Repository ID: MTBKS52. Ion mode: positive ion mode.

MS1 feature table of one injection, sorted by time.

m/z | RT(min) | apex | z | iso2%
550.540 | 17.09 | 2.8e1 | - | -
265.964 | 17.09 | 2.7e1 | - | -
441.304 | 17.09 | 2.7e1 | - | -
607.583 | 17.09 | 2.0e1 | - | -
549.515 | 17.09 | 1.9e1 | - | -
632.606 | 17.10 | 2.8e1 | - | -
355.282 | 17.10 | 2.5e1 | - | -
577.554 | 17.10 | 2.1e1 | - | -
523.498 | 17.10 | 1.8e1 | - | -
149.025 | 17.10 | 1.0e1 | - | -
658.505 | 17.10 | 9.1e0 | - | -
662.662 | 17.11 | 3.5e1 | - | -
540.540 | 17.11 | 3.0e1 | - | -
217.106 | 17.11 | 2.7e1 | - | -
534.499 | 17.11 | 2.3e1 | - | -
526.542 | 17.11 | 2.3e1 | - | -
551.523 | 17.11 | 2.0e1 | - | -
573.514 | 17.11 | 1.6e1 | - | -
331.214 | 17.11 | 1.5e1 | - | -
457.353 | 17.11 | 9.1e0 | - | -
583.472 | 17.11 | 9.1e0 | - | -
102.073 | 17.11 | 7.1e0 | - | -
592.569 | 17.12 | 3.6e1 | - | -
580.569 | 17.12 | 3.5e1 | - | -
646.617 | 17.12 | 3.5e1 | - | -
524.514 | 17.12 | 2.8e1 | - | -
672.632 | 17.12 | 2.6e1 | - | -
565.552 | 17.12 | 2.5e1 | - | -
586.521 | 17.12 | 1.8e1 | - | -
147.930 | 17.12 | 1.4e1 | - | -
674.663 | 17.12 | 2.6e1 | - | -
359.242 | 17.12 | 1.6e1 | - | -
484.484 | 17.12 | 1.5e1 | - | -
516.453 | 17.12 | 7.1e0 | - | -
588.535 | 17.13 | 3.6e1 | - | -
226.956 | 17.13 | 3.1e1 | - | -
696.516 | 17.13 | 1.6e1 | - | -
520.479 | 17.13 | 1.3e1 | - | -
182.191 | 17.14 | 3.5e1 | - | -
664.674 | 17.14 | 3.2e1 | - | -
554.569 | 17.14 | 2.9e1 | - | -
103.957 | 17.14 | 2.5e1 | - | -
129.990 | 17.14 | 2.2e1 | - | -
687.455 | 17.14 | 2.1e1 | - | -
635.614 | 17.14 | 1.8e1 | - | -
535.499 | 17.14 | 1.8e1 | - | -
105.958 | 17.14 | 1.1e1 | - | -
552.549 | 17.15 | 3.6e1 | - | -
568.571 | 17.15 | 3.0e1 | - | -
649.646 | 17.15 | 2.4e1 | - | -
747.520 | 17.15 | 1.9e1 | - | -
482.414 | 17.15 | 1.9e1 | - | -
581.587 | 17.15 | 1.7e1 | - | -
647.626 | 17.15 | 1.6e1 | - | -
624.632 | 17.16 | 3.2e1 | - | -
215.124 | 17.16 | 2.2e1 | - | -
722.736 | 17.16 | 8.1e0 | - | -
632.610 | 17.17 | 3.7e1 | - | -
593.570 | 17.17 | 3.0e1 | - | -
616.571 | 17.17 | 2.7e1 | - | -
419.320 | 17.17 | 2.7e1 | - | -
561.506 | 17.17 | 2.2e1 | - | -
678.697 | 17.17 | 2.1e1 | - | -
111.020 | 17.17 | 1.6e1 | - | -
157.085 | 17.17 | 1.1e1 | - | -
665.438 | 17.17 | 1.1e1 | - | -
430.917 | 17.17 | 1.0e1 | - | -
197.977 | 17.17 | 9.1e0 | - | -
562.527 | 17.17 | 3.5e1 | - | -
605.565 | 17.17 | 3.1e1 | - | -
688.662 | 17.17 | 2.5e1 | - | -
680.698 | 17.17 | 1.5e1 | - | -
136.024 | 17.17 | 1.3e1 | - | -
548.510 | 17.18 | 3.3e1 | - | -
524.504 | 17.18 | 3.0e1 | - | -
602.565 | 17.18 | 3.0e1 | - | -
441.291 | 17.18 | 2.6e1 | - | -
619.426 | 17.18 | 2.2e1 | - | -
543.467 | 17.18 | 1.6e1 | - | -
708.702 | 17.18 | 1.1e1 | - | -
490.434 | 17.18 | 9.1e0 | - | -
559.490 | 17.19 | 1.6e1 | - | -
102.094 | 17.19 | 1.5e1 | - | -
620.607 | 17.20 | 3.7e1 | - | -
586.523 | 17.20 | 2.0e1 | - | -
496.483 | 17.20 | 1.6e1 | - | -
651.650 | 17.20 | 1.4e1 | - | -
420.318 | 17.20 | 1.2e1 | - | -
700.665 | 17.20 | 1.0e1 | - | -
487.362 | 17.21 | 3.9e1 | - | -
591.553 | 17.21 | 2.4e1 | - | -
546.510 | 17.21 | 2.1e1 | - | -
686.655 | 17.21 | 2.1e1 | - | -
595.594 | 17.21 | 2.0e1 | - | -
679.694 | 17.21 | 1.5e1 | - | -
500.516 | 17.21 | 7.1e0 | - | -
604.568 | 17.22 | 3.2e1 | - | -
699.219 | 17.22 | 2.8e1 | - | -
534.492 | 17.22 | 2.2e1 | - | -
619.598 | 17.22 | 2.1e1 | - | -
704.703 | 17.22 | 1.9e1 | - | -
500.510 | 17.22 | 1.1e1 | - | -
234.963 | 17.22 | 1.0e1 | - | -
755.677 | 17.22 | 6.1e0 | - | -
684.197 | 17.23 | 3.7e1 | 1 | -
538.526 | 17.23 | 3.5e1 | - | -
686.205 | 17.23 | 2.5e1 | - | -
706.719 | 17.23 | 1.4e1 | - | -
217.107 | 17.23 | 3.3e1 | - | -
531.373 | 17.23 | 3.2e1 | - | -
611.530 | 17.23 | 1.5e1 | - | -
419.313 | 17.24 | 3.0e1 | - | -
572.513 | 17.24 | 1.8e1 | - | -
544.470 | 17.24 | 1.6e1 | - | -
494.476 | 17.24 | 1.4e1 | - | -
569.579 | 17.24 | 1.2e1 | - | -
149.933 | 17.24 | 1.0e1 | - | -
610.626 | 17.25 | 3.8e1 | - | -
674.650 | 17.25 | 2.5e1 | - | -
588.545 | 17.25 | 2.5e1 | - | -
158.968 | 17.25 | 2.0e1 | - | -
543.446 | 17.25 | 8.1e0 | - | -
616.588 | 17.26 | 2.8e1 | - | -
563.534 | 17.26 | 2.6e1 | - | -
621.620 | 17.26 | 2.3e1 | - | -
587.533 | 17.26 | 1.9e1 | - | -
573.504 | 17.26 | 1.6e1 | - | -
575.533 | 17.26 | 1.5e1 | - | -
590.571 | 17.27 | 3.4e1 | - | -
570.487 | 17.27 | 3.4e1 | - | -
595.579 | 17.27 | 2.5e1 | - | -
129.988 | 17.27 | 1.9e1 | - | -
694.478 | 17.27 | 7.1e0 | - | -
112.089 | 17.28 | 1.4e1 | - | -
650.656 | 17.28 | 3.5e1 | - | -
618.594 | 17.28 | 3.4e1 | - | -
406.329 | 17.28 | 1.9e1 | - | -
546.502 | 17.28 | 1.6e1 | - | -
540.553 | 17.29 | 3.1e1 | - | -
581.570 | 17.29 | 2.4e1 | - | -
102.090 | 17.29 | 2.1e1 | - | -
688.663 | 17.29 | 1.9e1 | - | -
147.935 | 17.29 | 1.8e1 | - | -
498.500 | 17.29 | 1.6e1 | - | -
665.660 | 17.29 | 1.6e1 | - | -
171.145 | 17.29 | 1.1e1 | - | -
534.504 | 17.30 | 1.9e1 | - | -
512.511 | 17.30 | 1.3e1 | - | -
484.489 | 17.30 | 1.0e1 | - | -
692.689 | 17.31 | 2.7e1 | - | -
229.140 | 17.31 | 1.8e1 | - | -
586.556 | 17.31 | 1.5e1 | - | -
685.203 | 17.31 | 1.4e1 | - | -
259.154 | 17.31 | 1.2e1 | - | -
265.968 | 17.32 | 3.6e1 | - | -
339.350 | 17.33 | 3.7e1 | - | -
215.122 | 17.33 | 3.3e1 | - | -
567.564 | 17.33 | 2.1e1 | - | -
542.537 | 17.33 | 1.9e1 | - | -
523.499 | 17.33 | 1.4e1 | - | -
355.283 | 17.34 | 3.3e1 | - | -
158.966 | 17.34 | 2.8e1 | - | -
510.501 | 17.34 | 2.3e1 | - | -
508.483 | 17.34 | 2.3e1 | - | -
170.096 | 17.34 | 1.2e1 | - | -
538.537 | 17.35 | 3.3e1 | - | -
634.631 | 17.36 | 3.8e1 | - | -
575.525 | 17.36 | 2.4e1 | - | -
623.629 | 17.36 | 2.2e1 | - | -
149.935 | 17.36 | 2.0e1 | - | -
520.483 | 17.36 | 1.9e1 | - | -
112.086 | 17.36 | 1.5e1 | - | -
728.696 | 17.36 | 1.2e1 | - | -
182.188 | 17.37 | 3.7e1 | - | -
596.595 | 17.37 | 3.4e1 | - | -
129.991 | 17.37 | 2.8e1 | - | -
532.482 | 17.37 | 1.9e1 | - | -
124.086 | 17.37 | 1.3e1 | - | -
630.585 | 17.38 | 2.4e1 | - | -
170.090 | 17.38 | 1.1e1 | - | -
579.557 | 17.39 | 3.3e1 | - | -
567.576 | 17.39 | 2.0e1 | - | -
667.652 | 17.39 | 2.0e1 | - | -
173.081 | 17.39 | 1.0e1 | - | -
621.608 | 17.39 | 3.3e1 | - | -
677.665 | 17.39 | 1.5e1 | - | -
520.490 | 17.40 | 1.8e1 | - | -
488.387 | 17.40 | 1.4e1 | - | -
182.194 | 17.41 | 3.8e1 | - | -
265.965 | 17.41 | 3.8e1 | - | -
604.584 | 17.41 | 3.3e1 | - | -
562.519 | 17.41 | 3.0e1 | - | -
413.279 | 17.41 | 2.8e1 | - | -
565.536 | 17.41 | 2.7e1 | - | -
544.484 | 17.41 | 1.3e1 | - | -
503.431 | 17.41 | 9.1e0 | - | -
677.461 | 17.41 | 4.1e0 | - | -
664.657 | 17.42 | 3.5e1 | - | -
591.559 | 17.42 | 2.7e1 | - | -
574.516 | 17.42 | 2.5e1 | - | -
